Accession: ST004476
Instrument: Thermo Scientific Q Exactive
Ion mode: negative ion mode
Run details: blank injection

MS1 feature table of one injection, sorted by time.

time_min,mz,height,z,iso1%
9.11,200.945,1.4e5,-,-
9.11,189.077,3.6e4,-,-
9.11,285.923,3.1e4,-,-
9.12,217.072,3.0e4,-,-
9.12,224.906,2.4e4,-,-
9.12,135.030,2.1e4,-,-
9.14,144.975,9.0e4,-,-
9.14,96.977,4.5e4,-,-
9.14,159.030,3.9e4,-,-
9.14,149.046,2.5e4,-,-
9.15,187.061,5.3e4,-,-
9.15,205.072,2.9e4,-,-
9.15,231.087,2.4e4,-,-
9.16,174.955,2.1e4,-,-
9.17,178.963,9.4e4,-,-
9.17,145.014,5.0e4,-,-
9.17,96.991,2.9e4,-,-
9.18,173.045,6.0e4,-,-
9.19,79.957,2.1e4,-,-
9.20,158.009,3.9e4,-,-
9.20,288.897,2.0e4,-,-
9.21,161.045,1.4e5,-,-
9.21,135.045,9.5e4,-,-
9.23,129.019,1.5e5,-,-
9.23,141.071,5.6e4,-,-
9.23,140.964,4.9e4,-,-
9.23,106.025,4.8e4,-,-
9.23,97.959,2.5e4,-,-
9.23,260.873,2.4e4,-,-
9.23,141.092,2.1e4,-,-
9.23,105.046,2.0e4,-,-
9.24,238.891,3.4e4,-,-
9.25,203.919,4.9e4,-,-
9.25,158.893,2.1e4,-,-
9.25,134.025,2.1e4,-,-
9.26,98.956,1.5e5,-,-
9.26,194.927,5.2e4,-,-
9.26,356.171,2.2e4,-,-
9.27,216.919,4.3e4,-,-
9.27,238.901,2.1e4,-,-
9.28,216.909,1.2e5,-,-
9.28,158.934,3.5e4,-,-
9.28,180.942,2.5e4,-,-
9.28,266.915,2.4e4,-,-
9.29,196.885,2.3e4,-,-
9.29,194.937,2.3e4,-,-
9.29,182.009,2.3e4,-,-
9.30,116.007,3.8e4,-,-
9.30,132.030,2.9e4,-,-
9.31,121.014,3.1e4,-,-
9.31,136.953,2.0e4,-,-
9.32,98.967,4.0e4,-,-
9.32,243.912,2.0e4,-,-
9.33,203.056,5.5e4,-,-
9.33,196.902,4.7e4,-,-
9.33,137.892,2.7e4,-,-
9.33,118.023,2.1e4,-,-
9.33,249.149,2.0e4,-,-
9.34,201.906,4.2e4,-,-
9.34,91.030,2.2e4,-,-
9.35,192.911,1.1e5,-,-
9.35,118.927,8.7e4,-,-
9.35,119.050,3.1e4,-,-
9.35,196.904,3.0e4,-,-
9.36,147.030,1.5e5,-,-
9.36,156.944,2.5e4,-,-
9.37,156.998,1.1e5,-,-
9.37,216.854,2.9e4,-,-
9.38,155.064,2.8e4,-,-
9.38,316.890,2.1e4,-,-
9.40,123.036,3.5e4,-,-
9.41,174.934,3.0e4,-,-
9.41,91.030,2.0e4,-,-
9.42,171.910,4.1e4,-,-
9.42,237.953,3.1e4,-,-
9.43,288.008,2.1e4,-,-
9.43,120.988,2.0e4,-,-
9.44,173.965,6.1e4,-,-
9.45,241.018,2.0e4,-,-
9.46,129.092,1.1e5,-,-
9.46,119.049,2.9e4,-,-
9.46,300.968,2.0e4,-,-
9.47,141.071,5.6e4,-,-
9.47,140.964,4.7e4,-,-
9.47,106.025,4.1e4,-,-
9.47,105.955,3.7e4,-,-
9.47,174.955,2.2e4,-,-
9.48,172.142,2.1e4,-,-
9.49,156.998,1.2e5,-,-
9.49,105.019,4.8e4,-,-
9.50,314.930,2.4e4,-,-
9.54,209.009,2.8e4,-,-
9.56,156.998,1.2e5,-,-
9.57,189.040,9.1e4,-,-
9.58,215.015,2.4e4,-,-
9.58,273.917,2.0e4,-,-
9.62,135.045,1.0e5,-,-
9.62,159.894,4.2e4,-,-
9.62,242.873,4.2e4,-,-
9.62,340.924,3.5e4,-,-
